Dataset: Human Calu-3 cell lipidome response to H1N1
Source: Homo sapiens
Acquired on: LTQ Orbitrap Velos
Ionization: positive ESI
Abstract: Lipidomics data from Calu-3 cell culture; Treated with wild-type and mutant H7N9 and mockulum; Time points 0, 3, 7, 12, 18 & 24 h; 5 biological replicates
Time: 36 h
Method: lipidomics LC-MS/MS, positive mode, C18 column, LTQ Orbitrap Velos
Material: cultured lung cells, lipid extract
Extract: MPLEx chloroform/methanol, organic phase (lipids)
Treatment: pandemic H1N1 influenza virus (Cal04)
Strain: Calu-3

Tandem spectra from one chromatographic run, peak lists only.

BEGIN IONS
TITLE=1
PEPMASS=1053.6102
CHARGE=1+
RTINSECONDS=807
492.875 13
535.405 21
545.289 12
550.278 15
566.512 14
567.230 47
585.319 71
751.240 19
767.276 16
865.745 16
957.490 26
996.408 13
997.527 100
1009.671 25
1013.604 29
1016.422 17
1021.248 40
1026.401 26
1027.106 26
1027.899 15
1035.004 20
1047.810 75
END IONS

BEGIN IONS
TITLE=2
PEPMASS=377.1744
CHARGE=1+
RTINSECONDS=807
119.084 7
156.137 2
256.260 1
263.044 11
264.047 41
265.049 58
319.105 3
320.109 34
321.112 100
377.174 45
END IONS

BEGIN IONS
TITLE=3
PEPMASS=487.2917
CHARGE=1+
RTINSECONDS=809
263.043 1
319.105 20
375.168 100
431.229 14
END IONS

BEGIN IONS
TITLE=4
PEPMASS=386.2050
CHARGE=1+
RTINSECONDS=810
105.033 2
159.079 15
175.109 1
187.110 6
215.140 62
221.095 1
257.054 6
313.116 100
319.098 1
375.161 1
END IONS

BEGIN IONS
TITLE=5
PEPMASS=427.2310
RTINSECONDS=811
95.084 3
101.059 43
105.032 3
111.043 100
129.053 73
137.096 2
137.105 2
147.063 8
153.864 2
159.135 3
173.922 2
229.954 2
252.008 3
257.052 2
259.125 2
262.048 3
269.208 11
283.072 2
315.176 2
375.152 6
END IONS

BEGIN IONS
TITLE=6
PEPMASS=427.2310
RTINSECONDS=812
162.900 15
187.126 17
227.085 21
231.102 35
251.125 20
269.304 100
292.681 31
295.365 38
316.940 27
339.407 32
342.122 23
343.338 60
355.385 48
364.007 49
371.203 28
386.721 15
389.046 42
395.264 59
397.934 16
409.082 59
418.366 24
END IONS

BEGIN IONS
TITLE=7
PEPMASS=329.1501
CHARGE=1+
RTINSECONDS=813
104.996 4
167.029 3
193.790 3
203.054 9
205.045 44
207.091 14
209.110 100
209.965 6
224.917 3
232.959 4
235.180 9
235.848 3
242.037 2
251.044 8
253.213 6
264.798 4
283.146 17
293.222 4
311.143 33
END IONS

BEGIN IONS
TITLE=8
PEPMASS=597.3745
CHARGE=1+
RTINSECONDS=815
250.841 22
281.116 22
335.226 18
343.246 21
353.215 26
404.176 19
427.812 21
477.387 27
499.368 20
508.139 22
510.423 30
511.289 28
523.265 36
537.111 31
541.291 32
551.806 50
555.293 18
579.352 100
580.390 35
585.872 31
588.577 28
590.150 36
END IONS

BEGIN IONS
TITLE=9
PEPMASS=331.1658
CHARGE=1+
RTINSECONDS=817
91.053 15
98.983 100
105.032 8
107.048 50
108.043 38
109.100 8
117.069 59
130.085 15
133.063 20
148.095 16
176.988 10
192.172 9
203.104 13
209.092 10
210.097 27
211.100 19
228.203 12
271.243 67
272.913 8
306.144 8
313.211 9
313.252 9
END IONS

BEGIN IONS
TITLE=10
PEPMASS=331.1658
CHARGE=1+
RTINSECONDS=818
107.995 18
115.911 4
167.061 15
175.094 16
176.869 7
203.130 7
210.057 8
223.079 6
244.731 5
252.970 60
255.242 8
271.245 11
273.027 11
284.091 7
286.149 5
287.195 21
288.259 8
295.131 100
303.337 8
313.332 30
314.232 7
324.752 4
END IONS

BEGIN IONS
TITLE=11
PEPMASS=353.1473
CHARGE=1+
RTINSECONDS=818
95.084 1
100.074 1
102.930 1
105.032 5
106.878 1
109.100 1
130.085 7
131.047 2
131.089 1
156.136 2
176.909 1
203.077 1
231.113 1
233.093 2
267.070 1
267.292 1
270.240 13
271.242 3
282.157 2
330.915 2
335.294 1
353.147 100
END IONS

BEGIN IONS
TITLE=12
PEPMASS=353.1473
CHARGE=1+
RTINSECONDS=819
104.925 51
130.126 56
169.130 43
177.797 24
193.165 76
251.229 19
259.268 28
264.818 16
271.280 56
282.208 75
283.174 20
291.226 16
293.204 26
297.104 39
306.317 66
334.399 29
335.282 100
336.127 30
END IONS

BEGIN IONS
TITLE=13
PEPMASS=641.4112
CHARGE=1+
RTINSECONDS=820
219.264 17
435.257 20
441.276 16
461.365 29
488.397 20
493.363 16
507.391 22
510.447 32
529.411 18
543.540 62
545.422 61
556.518 17
557.153 24
568.241 23
581.287 100
582.057 30
585.226 47
597.618 35
606.427 35
623.191 91
624.275 20
632.326 25
END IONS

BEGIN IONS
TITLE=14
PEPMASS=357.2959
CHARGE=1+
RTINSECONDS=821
91.053 7
105.032 57
105.069 4
109.099 4
115.038 100
117.068 19
133.048 11
170.148 3
237.125 13
266.936 4
267.965 12
268.991 4
287.002 12
314.021 4
316.854 47
324.218 4
324.983 7
326.851 12
339.218 4
339.307 6
341.011 14
357.294 8
END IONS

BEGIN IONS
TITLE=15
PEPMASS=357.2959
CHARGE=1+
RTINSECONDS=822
104.969 34
113.142 7
139.177 36
141.106 23
187.111 14
221.086 84
233.103 34
245.217 44
251.191 42
283.241 21
297.184 15
307.184 26
311.316 50
329.149 59
339.225 100
341.130 11
346.123 18
END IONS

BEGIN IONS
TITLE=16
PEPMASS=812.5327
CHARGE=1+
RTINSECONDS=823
207.895 90
454.295 7
504.517 3
514.139 2
526.069 2
528.390 5
529.354 3
546.460 2
605.610 97
606.769 2
612.459 2
627.526 46
645.673 4
714.548 42
725.527 100
726.828 3
734.351 3
756.286 2
769.701 2
777.353 2
794.433 8
795.548 6
END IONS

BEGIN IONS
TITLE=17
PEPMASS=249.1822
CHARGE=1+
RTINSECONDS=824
118.130 5
133.060 10
135.171 3
160.057 8
161.040 95
175.109 11
176.085 100
193.141 7
231.109 7
END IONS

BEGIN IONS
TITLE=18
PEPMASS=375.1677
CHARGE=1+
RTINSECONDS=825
263.044 47
319.106 100
375.168 58
END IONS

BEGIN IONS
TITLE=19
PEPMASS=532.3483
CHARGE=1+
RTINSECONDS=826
195.000 6
319.108 2
320.109 3
339.283 2
375.169 48
376.172 100
431.230 26
432.233 98
487.290 3
488.295 39
END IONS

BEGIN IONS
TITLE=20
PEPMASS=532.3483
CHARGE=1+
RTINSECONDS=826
431.266 7
432.262 20
487.318 13
488.328 100
516.345 2
END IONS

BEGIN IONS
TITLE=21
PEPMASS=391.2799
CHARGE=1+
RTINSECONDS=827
113.128 4
133.053 3
149.018 28
165.093 7
167.139 5
176.084 4
201.165 10
233.009 8
258.021 2
259.861 3
279.339 12
327.276 9
331.286 9
335.141 100
345.361 11
346.040 9
348.277 9
361.276 5
373.437 6
END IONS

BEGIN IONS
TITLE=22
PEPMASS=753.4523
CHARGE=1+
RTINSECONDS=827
98.983 100
133.085 5
133.983 1
147.022 1
155.045 24
157.053 1
180.026 1
211.107 24
267.168 14
277.212 2
375.165 2
384.179 1
474.464 1
523.133 2
531.255 10
573.924 2
577.971 1
681.299 1
693.236 3
709.359 1
753.462 2
END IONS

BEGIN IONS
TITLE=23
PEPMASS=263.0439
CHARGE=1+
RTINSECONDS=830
105.119 4
113.075 9
133.148 5
147.095 2
165.117 4
167.070 5
177.205 12
183.050 7
189.129 12
193.137 3
203.068 11
217.108 10
221.137 3
235.129 27
245.221 100
245.851 5
END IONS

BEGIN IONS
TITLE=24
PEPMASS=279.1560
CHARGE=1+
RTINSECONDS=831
120.105 6
137.126 6
149.010 89
153.183 4
163.037 7
167.051 24
181.174 11
205.035 100
209.240 24
216.962 10
222.118 16
223.099 35
243.261 21
246.994 8
261.296 52
END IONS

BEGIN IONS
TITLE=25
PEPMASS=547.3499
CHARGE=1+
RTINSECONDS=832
362.272 4
385.165 5
391.201 7
405.362 4
412.993 4
429.107 6
455.359 4
458.277 5
458.958 7
475.424 6
482.267 11
486.682 23
487.392 100
488.445 34
502.872 6
504.098 7
505.281 9
515.382 25
526.911 8
529.492 20
530.524 12
538.532 86
END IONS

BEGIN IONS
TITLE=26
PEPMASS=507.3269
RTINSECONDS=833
223.015 100
283.136 44
361.177 31
399.171 69
401.344 28
403.371 55
463.444 48
466.310 27
479.185 41
491.149 76
END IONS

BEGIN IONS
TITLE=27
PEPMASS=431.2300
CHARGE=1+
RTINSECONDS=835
98.983 27
208.950 4
210.948 1
263.044 18
319.105 79
375.168 100
376.152 1
431.228 1
END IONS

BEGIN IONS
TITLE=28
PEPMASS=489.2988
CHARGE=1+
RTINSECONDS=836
133.085 1
219.162 1
264.049 1
292.996 1
319.104 7
320.109 14
321.112 15
375.168 8
376.171 65
377.174 100
383.362 1
400.981 1
418.989 1
432.230 5
433.235 21
END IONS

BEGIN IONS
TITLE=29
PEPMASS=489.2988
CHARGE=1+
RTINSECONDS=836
375.164 1
376.124 6
377.235 10
431.256 2
432.243 28
433.209 100
END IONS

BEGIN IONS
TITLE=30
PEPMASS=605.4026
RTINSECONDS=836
93.069 9
95.084 100
97.100 42
107.085 9
109.100 75
111.116 18
118.085 11
121.100 32
123.115 37
135.043 6
135.115 36
137.131 9
149.131 19
165.163 7
217.814 6
247.239 12
265.249 19
267.266 8
375.142 10
542.205 6
549.162 11
563.218 29
END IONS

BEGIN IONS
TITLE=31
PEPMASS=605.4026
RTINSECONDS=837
153.199 1
195.091 1
265.327 5
267.237 6
271.280 1
317.227 1
363.190 1
488.402 4
509.315 2
513.367 1
527.394 1
529.291 2
531.600 2
545.525 3
546.379 18
547.362 100
549.245 4
561.577 1
562.350 7
587.296 5
588.442 3
END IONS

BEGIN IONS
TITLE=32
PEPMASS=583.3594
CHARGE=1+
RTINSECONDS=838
295.353 3
317.173 1
322.936 2
355.165 2
391.390 3
394.110 2
395.350 2
438.294 3
451.234 4
486.803 2
493.133 2
521.489 3
522.337 2
523.106 2
525.277 100
527.234 2
541.083 2
549.264 2
563.218 4
565.365 14
566.244 12
571.768 4
END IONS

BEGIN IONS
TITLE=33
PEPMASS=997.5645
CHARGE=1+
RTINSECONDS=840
98.132 4
185.124 4
221.090 4
263.036 5
276.089 4
295.973 4
331.841 4
375.160 6
509.273 53
510.276 100
511.278 54
531.258 9
570.053 4
572.695 3
724.067 3
795.871 4
917.726 7
END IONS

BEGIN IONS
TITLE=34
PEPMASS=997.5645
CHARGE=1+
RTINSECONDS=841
265.095 1
432.939 2
509.281 55
510.299 100
511.286 66
512.280 1
754.370 1
940.482 2
941.385 1
942.846 1
979.434 2
980.495 2
END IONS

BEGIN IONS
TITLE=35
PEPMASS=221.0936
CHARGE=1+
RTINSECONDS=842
143.037 13
161.019 7
168.103 3
177.978 5
193.126 100
194.078 8
203.117 26
END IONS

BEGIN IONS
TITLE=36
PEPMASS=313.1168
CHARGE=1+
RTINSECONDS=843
109.021 3
129.025 1
157.174 2
159.083 17
163.029 1
172.158 1
185.106 1
187.052 19
207.170 2
215.047 100
217.266 2
239.267 3
257.122 16
END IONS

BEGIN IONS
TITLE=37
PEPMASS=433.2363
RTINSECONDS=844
208.986 2
210.952 3
319.004 3
320.860 27
322.814 18
375.129 1
376.181 30
377.136 100
378.128 1
END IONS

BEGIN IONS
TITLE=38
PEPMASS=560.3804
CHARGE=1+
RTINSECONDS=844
100.111 3
116.958 2
252.292 2
297.747 2
306.269 2
319.103 4
356.342 2
375.168 100
431.229 55
467.751 2
481.114 2
487.289 13
527.180 3
543.213 5
END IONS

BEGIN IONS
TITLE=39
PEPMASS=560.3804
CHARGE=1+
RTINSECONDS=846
227.167 8
231.065 4
235.191 6
277.305 5
280.199 4
291.234 7
375.276 5
381.319 6
397.263 7
403.262 6
414.266 9
432.368 8
433.435 4
448.289 8
475.679 11
487.296 95
499.887 6
515.612 4
516.749 14
542.305 41
543.350 100
544.250 9
END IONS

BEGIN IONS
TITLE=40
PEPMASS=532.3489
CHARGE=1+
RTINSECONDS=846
319.106 4
375.168 100
431.230 81
487.291 30
532.349 5
END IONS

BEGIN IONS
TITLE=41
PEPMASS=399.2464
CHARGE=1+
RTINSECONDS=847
98.983 11
101.059 2
101.095 15
111.043 3
124.998 6
129.053 2
143.009 20
193.099 1
199.071 100
225.086 2
243.097 3
299.158 23
375.150 1
END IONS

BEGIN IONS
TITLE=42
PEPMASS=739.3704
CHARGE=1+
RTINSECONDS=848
253.065 36
487.445 12
509.281 9
510.140 11
531.705 17
545.428 100
568.460 6
597.561 7
641.389 6
663.401 7
667.216 7
676.366 7
677.173 9
679.275 34
681.303 16
683.225 15
695.159 8
705.566 7
708.316 11
719.443 16
720.574 7
721.500 30
END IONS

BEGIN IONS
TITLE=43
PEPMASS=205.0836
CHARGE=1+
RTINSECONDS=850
135.088 11
145.177 9
149.015 100
187.145 48
198.133 8
202.176 15
203.208 31
END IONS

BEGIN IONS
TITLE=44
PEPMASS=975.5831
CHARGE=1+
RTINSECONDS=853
107.074 2
253.113 1
319.104 10
320.110 10
321.108 2
358.876 2
370.833 1
375.167 91
376.171 100
377.174 33
431.229 33
432.233 41
433.236 17
449.383 2
487.288 3
488.293 8
489.296 5
667.697 2
669.461 2
901.229 1
END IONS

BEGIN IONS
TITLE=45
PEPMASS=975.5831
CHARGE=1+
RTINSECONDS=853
262.966 6
264.043 3
319.157 10
320.176 7
321.094 2
375.174 52
376.142 51
377.152 18
431.224 34
432.259 40
433.238 18
487.341 55
488.310 100
489.305 53
END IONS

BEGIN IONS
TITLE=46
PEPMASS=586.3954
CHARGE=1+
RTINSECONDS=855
326.252 2
327.278 2
415.320 2
431.217 6
440.417 2
454.312 2
487.362 45
488.298 7
525.286 21
526.335 35
527.412 14
528.417 3
529.282 2
530.296 3
531.178 4
544.291 3
545.274 16
548.505 2
563.458 2
569.086 100
576.977 3
577.892 2
END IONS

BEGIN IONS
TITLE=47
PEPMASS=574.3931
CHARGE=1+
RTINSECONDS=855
140.881 4
152.045 3
219.010 4
221.121 3
245.927 3
319.110 4
336.386 4
375.168 100
389.138 4
431.228 79
487.289 20
525.062 3
END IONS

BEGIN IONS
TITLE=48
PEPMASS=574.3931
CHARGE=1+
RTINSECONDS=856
355.363 3
400.273 2
403.137 5
414.263 3
431.179 11
433.336 3
481.204 3
487.265 100
488.284 7
512.282 3
514.293 4
515.249 4
516.409 4
530.574 4
537.348 5
539.361 3
546.701 6
548.113 3
556.290 15
557.230 17
558.369 4
566.134 6
END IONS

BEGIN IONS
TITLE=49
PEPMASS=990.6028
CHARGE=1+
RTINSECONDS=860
503.961 41
531.268 67
603.688 54
604.676 29
658.272 72
662.691 32
734.330 70
790.310 100
791.734 78
871.502 36
874.400 53
916.818 49
928.643 66
935.331 48
954.820 93
955.654 45
958.557 77
959.696 28
964.205 100
972.134 75
972.806 65
974.523 52
END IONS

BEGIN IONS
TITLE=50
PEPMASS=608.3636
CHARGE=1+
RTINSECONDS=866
169.177 9
267.248 15
288.132 9
323.868 25
437.299 20
497.163 19
506.258 23
535.215 14
544.155 10
545.199 63
548.393 14
549.383 85
550.208 22
551.293 83
552.190 33
553.174 18
564.341 82
566.258 12
572.396 35
573.372 20
590.884 100
591.497 30
END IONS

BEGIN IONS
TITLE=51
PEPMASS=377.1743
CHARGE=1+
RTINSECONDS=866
119.084 3
263.043 7
264.047 25
265.049 31
319.105 3
320.109 34
321.112 100
377.174 76
END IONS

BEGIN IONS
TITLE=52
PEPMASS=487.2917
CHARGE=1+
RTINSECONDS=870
263.043 1
319.106 18
375.168 100
431.229 14
END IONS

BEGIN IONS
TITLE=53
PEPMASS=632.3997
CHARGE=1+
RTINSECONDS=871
90.911 6
95.084 11
127.948 7
128.105 100
146.116 74
160.162 8
227.815 6
227.827 5
251.860 6
257.813 6
263.028 7
340.967 8
431.228 8
442.507 7
532.261 10
546.347 8
547.229 30
561.219 13
567.868 7
570.115 7
572.179 9
END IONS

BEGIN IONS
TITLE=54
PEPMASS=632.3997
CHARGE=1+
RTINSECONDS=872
146.091 25
459.222 4
470.271 4
543.285 4
545.360 7
547.312 21
550.366 6
558.216 5
560.265 5
569.702 5
570.399 4
572.331 14
573.434 4
574.298 7
586.241 4
597.472 7
600.235 4
604.623 4
614.316 100
615.454 18
622.650 7
632.401 51
END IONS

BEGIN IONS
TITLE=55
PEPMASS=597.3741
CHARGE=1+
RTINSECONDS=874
311.147 1
313.110 4
366.021 7
382.004 4
405.344 10
437.199 8
439.406 5
451.298 3
465.387 4
471.265 5
472.094 9
480.913 5
537.286 5
538.959 8
541.217 100
542.207 7
570.616 5
END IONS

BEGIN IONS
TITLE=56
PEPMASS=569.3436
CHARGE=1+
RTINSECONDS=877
391.284 2
393.176 9
415.114 2
449.204 4
456.457 2
477.464 3
482.006 8
508.128 2
509.255 6
510.380 16
511.348 100
513.329 19
514.199 2
533.384 2
534.263 3
537.414 3
538.937 2
550.743 4
551.469 15
552.237 12
554.081 2
560.597 24
END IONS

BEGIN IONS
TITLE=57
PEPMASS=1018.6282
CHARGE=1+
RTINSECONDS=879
274.125 2
311.241 3
531.261 100
532.268 98
680.983 2
687.334 3
733.456 3
734.394 4
775.029 2
817.577 2
931.585 2
932.381 3
933.501 2
958.459 2
959.373 4
974.792 2
975.974 3
982.775 2
999.971 5
1000.654 3
1001.777 3
1005.387 2
END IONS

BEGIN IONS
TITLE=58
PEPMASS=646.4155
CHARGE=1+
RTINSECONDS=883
142.060 21
160.160 99
282.994 21
461.366 6
487.357 12
518.289 11
533.536 8
545.268 7
549.185 10
556.324 9
586.370 77
601.408 16
609.766 13
611.435 21
619.404 13
623.399 21
624.471 17
628.420 100
629.471 16
630.336 13
632.885 11
637.961 12
END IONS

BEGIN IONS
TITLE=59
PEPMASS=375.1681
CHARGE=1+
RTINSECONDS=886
263.044 46
319.106 100
375.168 57
END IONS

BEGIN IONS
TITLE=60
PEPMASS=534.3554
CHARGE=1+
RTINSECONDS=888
106.870 1
110.853 1
141.894 1
146.901 1
195.000 7
196.003 1
319.100 2
320.108 2
321.113 2
338.668 2
340.291 3
375.168 14
376.171 69
377.174 91
431.227 3
432.233 46
433.235 100
468.014 1
488.294 8
489.297 42
534.351 8
END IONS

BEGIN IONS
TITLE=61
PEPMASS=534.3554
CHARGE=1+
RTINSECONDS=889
431.377 1
432.180 8
433.317 21
488.266 15
489.372 100
490.320 2
516.188 2
END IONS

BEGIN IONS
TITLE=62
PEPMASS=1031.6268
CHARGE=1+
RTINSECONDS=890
128.123 5
128.129 4
138.141 7
220.792 6
224.038 6
272.814 5
329.290 5
360.349 5
510.502 5
531.258 15
532.256 12
545.218 7
895.962 7
919.374 37
920.361 12
925.292 7
974.434 9
975.430 100
976.434 51
1005.867 6
END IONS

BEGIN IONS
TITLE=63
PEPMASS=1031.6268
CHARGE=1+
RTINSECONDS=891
355.294 5
431.184 4
528.435 5
571.052 4
601.416 6
620.378 4
649.392 7
687.465 5
707.044 4
763.835 4
885.421 4
918.790 12
919.501 12
948.740 7
973.486 6
974.623 48
975.635 100
976.560 29
986.499 4
1012.641 21
1013.605 37
1014.679 22
END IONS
